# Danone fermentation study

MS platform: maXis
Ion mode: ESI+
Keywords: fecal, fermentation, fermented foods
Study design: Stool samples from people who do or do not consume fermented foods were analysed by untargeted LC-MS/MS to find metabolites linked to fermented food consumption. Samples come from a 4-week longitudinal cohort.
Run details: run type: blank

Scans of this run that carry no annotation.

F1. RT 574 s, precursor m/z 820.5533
very strong (above 60% of base peak): 820.549
medium (5-25%): 216.923 / 226.950 / 447.905 / 498.906 / 763.508 / 764.516 / 797.537 / 798.545 / 817.232 / 818.073 / 818.521
weak (below 5%): 135.027 / 148.933 / 159.965 / 226.911 / 283.173 / 309.992 / 355.247 / 428.278 / 432.915 / 488.869 / 508.946 / 515.892 / 526.705 / 641.097 / 651.866 / 701.397 / 764.361 / 765.234 / 769.472 / 785.501 / 786.807 / 798.074 / 808.996 / 818.963

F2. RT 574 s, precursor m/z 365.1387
very strong (above 60% of base peak): 365.134
medium (5-25%): 90.976 / 158.960 / 226.950 / 363.246
weak (below 5%): 91.978 / 105.032 / 113.081 / 129.989 / 184.887 / 218.743 / 228.959 / 243.109 / 249.992 / 252.872 / 253.133 / 253.883 / 262.859 / 293.241 / 301.169 / 322.180

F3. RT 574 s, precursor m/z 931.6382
very strong (above 60% of base peak): 931.640
medium (5-25%): 226.948 / 879.113 / 901.592 / 902.088 / 902.599 / 903.104 / 929.154
weak (below 5%): 90.977 / 96.122 / 101.097 / 200.949 / 216.920 / 243.939 / 256.923 / 302.829 / 420.886 / 454.871 / 456.834 / 511.877 / 521.244 / 530.834 / 538.339 / 607.174 / 782.340 / 880.607 / 888.171 / 888.219 / 901.372 / 902.140 / 907.616 / 908.123 / 927.580 / 928.141 / 929.461 / 929.666

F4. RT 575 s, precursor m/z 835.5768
very strong (above 60% of base peak): 226.950 / 835.577
strong (25-60%): 498.898
medium (5-25%): 132.984 / 158.963 / 216.925 / 227.958 / 265.959 / 270.979 / 271.119 / 294.939 / 324.905 / 344.902 / 352.893 / 354.127 / 362.930 / 430.912 / 456.856 / 491.342 / 525.333 / 525.852 / 566.889 / 634.683 / 642.440 / 700.491 / 702.859 / 782.851 / 783.518 / 783.899 / 786.032 / 794.523 / 795.259 / 806.516 / 825.580 / 832.157 / 833.630

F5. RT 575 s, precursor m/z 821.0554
very strong (above 60% of base peak): 821.056
medium (5-25%): 226.950 / 764.847 / 768.463 / 797.542 / 818.563
weak (below 5%): 191.066 / 233.175 / 284.892 / 352.887 / 354.896 / 403.054 / 420.834 / 420.887 / 422.871 / 446.877 / 475.011 / 515.901 / 602.762 / 668.418 / 739.522 / 756.523 / 764.127 / 764.521 / 791.519 / 797.433 / 798.054 / 798.211 / 798.565 / 798.891 / 799.549 / 817.574 / 817.663 / 817.920 / 818.075 / 819.540

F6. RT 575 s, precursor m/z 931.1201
very strong (above 60% of base peak): 931.126
strong (25-60%): 226.953
medium (5-25%): 158.964 / 216.923 / 352.902 / 430.912 / 902.106 / 907.607 / 908.122 / 928.649 / 929.164
weak (below 5%): 173.019 / 258.159 / 301.905 / 313.208 / 314.203 / 353.803 / 362.928 / 371.249 / 488.776 / 488.967 / 489.967 / 556.856 / 634.872 / 663.536 / 728.780 / 761.839 / 764.877 / 845.022 / 884.602 / 901.568 / 902.608 / 910.397 / 914.007 / 928.381 / 929.514

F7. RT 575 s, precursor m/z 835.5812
very strong (above 60% of base peak): 226.950 / 835.574
strong (25-60%): 430.914
medium (5-25%): 81.030 / 87.045 / 90.976 / 158.965 / 206.141 / 218.920 / 227.950 / 262.194 / 267.858 / 275.103 / 294.939 / 362.738 / 362.924 / 380.254 / 421.949 / 448.294 / 489.320 / 561.001 / 566.886 / 622.416 / 634.881 / 723.445 / 735.326 / 737.502 / 764.005 / 782.863 / 783.531 / 783.863 / 813.243 / 823.384 / 832.771 / 833.640 / 833.988

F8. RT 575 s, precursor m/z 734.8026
very strong (above 60% of base peak): 226.951 / 430.912
strong (25-60%): 158.964 / 362.929
medium (5-25%): 90.979 / 226.918 / 227.952 / 271.156 / 294.934 / 319.987 / 388.840 / 395.105 / 411.262 / 431.922 / 432.926 / 460.866 / 487.323 / 496.248 / 498.891 / 533.023 / 564.847 / 566.886 / 594.918 / 605.737 / 618.870 / 648.359 / 667.375 / 679.954 / 682.114 / 689.454 / 690.458 / 691.831 / 704.494 / 709.469 / 712.168 / 731.583

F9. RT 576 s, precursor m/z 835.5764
very strong (above 60% of base peak): 226.951 / 835.575
strong (25-60%): 158.963 / 430.918
medium (5-25%): 228.817 / 362.926 / 364.919 / 366.953 / 447.304 / 458.059 / 467.312 / 498.895 / 503.300 / 566.888 / 595.733 / 612.911 / 679.467 / 695.478 / 698.123 / 765.189 / 782.845 / 783.202 / 783.544 / 783.871 / 784.211 / 787.383 / 807.213 / 813.589 / 817.957 / 833.106 / 833.566 / 833.635
weak (below 5%): 148.996 / 293.705 / 389.253 / 764.189

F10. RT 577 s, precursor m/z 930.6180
very strong (above 60% of base peak): 930.622
medium (5-25%): 226.950 / 907.610 / 908.120 / 928.143 / 928.642
weak (below 5%): 87.044 / 145.088 / 158.964 / 182.893 / 216.915 / 371.239 / 545.359 / 587.544 / 624.858 / 626.839 / 659.429 / 693.851 / 728.772 / 843.543 / 868.614 / 878.593 / 879.121 / 880.046 / 880.282 / 880.996 / 901.589 / 902.097 / 908.621 / 926.654

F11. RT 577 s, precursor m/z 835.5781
very strong (above 60% of base peak): 835.577
strong (25-60%): 226.951
medium (5-25%): 115.075 / 158.965 / 294.939 / 305.876 / 362.928 / 430.918 / 498.897 / 566.882 / 634.869 / 833.101
weak (below 5%): 90.980 / 206.124 / 215.140 / 226.879 / 254.964 / 270.957 / 530.833 / 552.887 / 576.383 / 612.402 / 762.984 / 770.857 / 777.520 / 783.180 / 783.544 / 783.867 / 792.323 / 813.240 / 813.575 / 822.565 / 824.298 / 833.043 / 833.527 / 833.607

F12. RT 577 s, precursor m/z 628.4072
very strong (above 60% of base peak): 628.416
strong (25-60%): 226.952
medium (5-25%): 87.045 / 90.978 / 158.963 / 200.127 / 216.922 / 218.014 / 255.055 / 261.150 / 284.812 / 284.965 / 294.931 / 312.298 / 354.903 / 357.219 / 385.243 / 462.854 / 509.585 / 582.520 / 585.403 / 598.176 / 625.327 / 625.393 / 625.639 / 625.913 / 626.166

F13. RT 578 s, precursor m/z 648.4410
very strong (above 60% of base peak): 648.440
strong (25-60%): 337.107
medium (5-25%): 157.123 / 158.942 / 158.967 / 175.133 / 201.954 / 226.954 / 340.730 / 342.223 / 628.070 / 628.385 / 629.085 / 646.422 / 646.930
weak (below 5%): 217.107 / 242.928 / 273.178 / 379.406 / 564.963 / 603.429 / 625.345 / 627.610 / 628.008 / 628.419 / 628.740 / 632.473

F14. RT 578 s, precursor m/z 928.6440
very strong (above 60% of base peak): 907.614 / 908.109 / 908.626
strong (25-60%): 203.132 / 216.928 / 226.949 / 909.127
medium (5-25%): 87.044 / 90.976 / 158.966 / 200.952 / 217.085 / 218.917 / 238.955 / 255.154 / 294.939 / 298.973 / 352.896 / 556.862 / 590.834 / 624.856 / 752.979 / 765.502 / 792.032 / 878.601 / 879.079 / 879.585 / 885.125 / 885.630 / 895.987 / 902.110 / 909.628 / 923.545

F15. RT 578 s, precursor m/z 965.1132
very strong (above 60% of base peak): 226.950 / 931.115 / 931.630 / 961.163
strong (25-60%): 930.620 / 932.123 / 960.679 / 961.660 / 962.176
medium (5-25%): 122.985 / 158.964 / 216.923 / 218.921 / 310.890 / 337.106 / 352.803 / 362.923 / 430.916 / 488.779 / 498.908 / 615.921 / 624.840 / 655.346 / 745.841 / 760.843 / 830.324 / 878.602 / 890.949 / 898.905 / 907.623 / 919.983 / 923.776 / 930.969 / 931.196 / 938.291 / 962.648

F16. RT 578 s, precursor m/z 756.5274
very strong (above 60% of base peak): 158.964 / 226.951
strong (25-60%): 216.922 / 247.098 / 305.806 / 365.129 / 641.441 / 733.481 / 739.540 / 752.999 / 753.278 / 753.752 / 753.999
medium (5-25%): 81.025 / 175.947 / 285.161 / 317.923 / 352.789 / 362.921 / 396.773 / 521.892 / 552.954 / 553.154 / 556.776 / 561.356 / 583.811 / 623.476 / 695.228 / 700.122 / 704.974 / 728.010 / 734.833 / 735.952 / 740.014 / 748.727 / 754.499

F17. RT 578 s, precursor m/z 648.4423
very strong (above 60% of base peak): 648.444
strong (25-60%): 337.106
medium (5-25%): 338.106 / 628.078 / 646.427 / 646.931
weak (below 5%): 158.963 / 175.138 / 226.949 / 243.942 / 266.212 / 267.179 / 301.190 / 310.679 / 331.229 / 379.913 / 396.939 / 410.973 / 503.352 / 532.799 / 563.383 / 605.171 / 623.729 / 628.406 / 646.537 / 646.735 / 646.782

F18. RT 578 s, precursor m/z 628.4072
very strong (above 60% of base peak): 628.412
strong (25-60%): 226.950
medium (5-25%): 87.043 / 90.980 / 158.963 / 200.120 / 216.924 / 609.431 / 625.921 / 626.419
weak (below 5%): 144.997 / 159.965 / 241.105 / 302.831 / 340.357 / 342.209 / 345.223 / 355.039 / 365.149 / 371.242 / 394.254 / 408.248 / 415.222 / 422.762 / 571.545 / 612.415 / 620.392 / 625.385 / 625.427

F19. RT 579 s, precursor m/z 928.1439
very strong (above 60% of base peak): 226.951 / 907.612 / 908.118
strong (25-60%): 908.622 / 928.141
medium (5-25%): 81.031 / 87.043 / 158.963 / 197.929 / 249.839 / 252.877 / 255.159 / 284.813 / 354.874 / 362.940 / 399.241 / 420.884 / 443.287 / 556.850 / 560.360 / 799.923 / 819.557 / 843.586 / 878.592 / 879.093 / 884.305 / 886.127 / 904.373 / 909.003 / 909.118 / 916.367 / 925.148

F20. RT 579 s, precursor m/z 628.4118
very strong (above 60% of base peak): 628.410
strong (25-60%): 226.950
medium (5-25%): 87.044 / 158.965 / 625.329 / 625.628
weak (below 5%): 81.030 / 90.977 / 216.922 / 218.919 / 267.181 / 273.183 / 284.815 / 294.927 / 294.945 / 331.221 / 352.883 / 362.926 / 364.262 / 422.870 / 430.913 / 531.846 / 604.003 / 619.657 / 625.908 / 626.408 / 626.763

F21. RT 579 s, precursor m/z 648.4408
very strong (above 60% of base peak): 648.443
strong (25-60%): 337.103
medium (5-25%): 117.091 / 226.951 / 338.104 / 447.901 / 628.081 / 628.423 / 628.763 / 646.424 / 646.925
weak (below 5%): 80.945 / 158.963 / 233.177 / 243.940 / 244.166 / 273.195 / 302.185 / 304.297 / 487.316 / 582.371 / 601.421 / 617.404 / 629.106 / 646.759

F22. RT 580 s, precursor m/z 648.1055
very strong (above 60% of base peak): 648.106
medium (5-25%): 226.952 / 337.101 / 628.063 / 646.427
weak (below 5%): 81.031 / 90.975 / 227.956 / 244.164 / 245.000 / 252.883 / 305.876 / 344.854 / 362.911 / 516.353 / 563.631 / 611.374 / 612.907 / 622.190 / 629.417

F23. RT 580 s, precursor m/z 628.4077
very strong (above 60% of base peak): 628.406
medium (5-25%): 226.949 / 612.721 / 626.420
weak (below 5%): 81.032 / 158.965 / 184.889 / 200.953 / 219.066 / 226.126 / 227.950 / 234.186 / 243.944 / 282.990 / 294.946 / 312.887 / 345.228 / 387.241 / 401.126 / 422.883 / 442.435 / 532.466 / 585.966 / 589.917 / 613.060 / 622.901 / 625.405 / 625.749 / 626.343 / 626.766 / 626.905

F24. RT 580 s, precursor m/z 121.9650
very strong (above 60% of base peak): 121.964
medium (5-25%): 108.077

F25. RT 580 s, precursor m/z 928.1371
very strong (above 60% of base peak): 907.612 / 908.113 / 928.145
strong (25-60%): 226.952 / 908.629
medium (5-25%): 87.043 / 99.079 / 158.968 / 203.129 / 284.815 / 343.201 / 362.924 / 480.315 / 498.905 / 556.857 / 624.834 / 735.101 / 855.609 / 856.419 / 879.088 / 879.580 / 885.109 / 909.132 / 909.633 / 910.110 / 923.163 / 923.626 / 924.621 / 925.151 / 926.173

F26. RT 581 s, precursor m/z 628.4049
very strong (above 60% of base peak): 628.409
medium (5-25%): 81.031 / 90.976 / 158.961 / 216.922 / 226.948 / 352.892 / 362.916 / 420.889 / 430.921 / 462.853 / 530.329 / 559.365 / 564.205 / 612.736 / 613.383 / 625.404
weak (below 5%): 184.109 / 186.121 / 189.046 / 225.104 / 283.807 / 284.801 / 294.929 / 302.719 / 315.160 / 324.988 / 326.867 / 489.783 / 491.221 / 559.866 / 613.057 / 624.634

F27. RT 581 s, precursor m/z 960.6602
very strong (above 60% of base peak): 960.663
strong (25-60%): 226.948 / 930.617 / 931.122
medium (5-25%): 158.960 / 294.941 / 362.927 / 931.645 / 957.662 / 957.987 / 958.340 / 958.675
weak (below 5%): 184.107 / 216.922 / 227.242 / 336.988 / 354.887 / 488.890 / 489.890 / 501.302 / 519.948 / 556.756 / 605.009 / 624.771 / 735.473 / 850.597 / 858.445 / 882.844 / 893.624 / 899.948 / 931.716 / 932.123 / 932.661 / 934.322 / 956.991 / 959.035

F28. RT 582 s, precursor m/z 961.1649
very strong (above 60% of base peak): 961.165
strong (25-60%): 226.951 / 931.119
medium (5-25%): 158.965 / 420.881 / 430.905 / 907.615 / 930.612 / 931.625 / 932.094 / 932.142 / 957.655 / 958.174 / 958.659 / 958.704 / 959.647
weak (below 5%): 185.893 / 200.955 / 216.890 / 216.921 / 424.913 / 488.880 / 505.323 / 532.487 / 545.353 / 603.931 / 624.758 / 624.859 / 719.813 / 734.702 / 784.227 / 908.076 / 921.590 / 939.988 / 956.987 / 958.317

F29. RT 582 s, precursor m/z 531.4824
very strong (above 60% of base peak): 226.951
strong (25-60%): 90.976 / 158.963 / 531.486
medium (5-25%): 227.950 / 529.365
weak (below 5%): 158.907 / 159.968 / 161.025 / 184.887 / 188.921 / 190.022 / 191.027 / 226.890 / 228.096 / 228.945 / 244.026 / 256.966 / 291.890 / 308.883 / 326.866 / 336.318 / 362.892 / 362.923 / 397.193 / 399.167 / 415.282 / 430.382 / 465.010 / 486.072 / 488.284 / 505.341

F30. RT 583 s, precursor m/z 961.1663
very strong (above 60% of base peak): 961.165
medium (5-25%): 226.950 / 930.618 / 931.119 / 931.634 / 932.135 / 957.988 / 958.679 / 959.645
weak (below 5%): 90.976 / 184.889 / 284.819 / 362.924 / 362.950 / 390.199 / 416.779 / 420.677 / 420.895 / 488.866 / 556.858 / 563.398 / 624.854 / 799.923 / 845.615 / 873.078 / 879.572 / 891.314 / 907.601 / 930.550 / 933.135 / 936.649 / 956.825 / 957.606 / 957.680 / 958.194 / 958.329
